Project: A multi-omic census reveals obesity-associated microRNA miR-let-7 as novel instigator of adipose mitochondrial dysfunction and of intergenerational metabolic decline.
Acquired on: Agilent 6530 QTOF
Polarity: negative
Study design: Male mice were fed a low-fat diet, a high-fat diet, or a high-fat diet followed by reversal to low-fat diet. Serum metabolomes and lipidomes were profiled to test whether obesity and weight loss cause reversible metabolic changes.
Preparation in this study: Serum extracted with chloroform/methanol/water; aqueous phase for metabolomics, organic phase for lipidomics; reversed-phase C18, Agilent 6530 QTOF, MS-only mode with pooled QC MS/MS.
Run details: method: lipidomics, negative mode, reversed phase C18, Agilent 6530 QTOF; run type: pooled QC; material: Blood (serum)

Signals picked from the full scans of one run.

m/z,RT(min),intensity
728.560,6.78,3.7e3
830.667,6.80,8.5e3
824.661,6.80,3.6e3
730.574,6.84,7.3e3
395.388,6.85,7.2e3
874.659,6.88,5.6e3
579.393,6.94,5.0e3
842.672,6.98,1.0e5
896.644,6.98,3.7e4
924.675,6.98,2.9e4
859.689,6.98,1.0e4
873.687,6.98,9.1e3
828.655,6.98,6.2e3
864.653,6.98,6.2e3
782.651,6.99,1.3e5
942.642,6.99,7.5e3
902.693,6.99,6.1e3
818.627,7.00,3.7e4
814.676,7.01,6.0e3
845.653,7.03,2.2e4
928.700,7.03,4.1e3
898.693,7.05,8.7e3
854.671,7.05,3.7e3
808.666,7.06,6.7e4
846.649,7.06,1.6e4
968.649,7.06,5.1e3
803.578,7.06,4.8e3
868.687,7.07,5.3e4
844.654,7.07,2.7e4
922.659,7.07,1.9e4
950.691,7.07,1.6e4
928.707,7.07,3.8e3
890.669,7.07,3.8e3
802.575,7.08,8.5e3
778.575,7.12,1.0e4
756.590,7.12,5.5e3
680.616,7.14,5.7e3
804.590,7.15,1.1e4
862.595,7.16,3.9e3
265.148,7.17,3.4e3
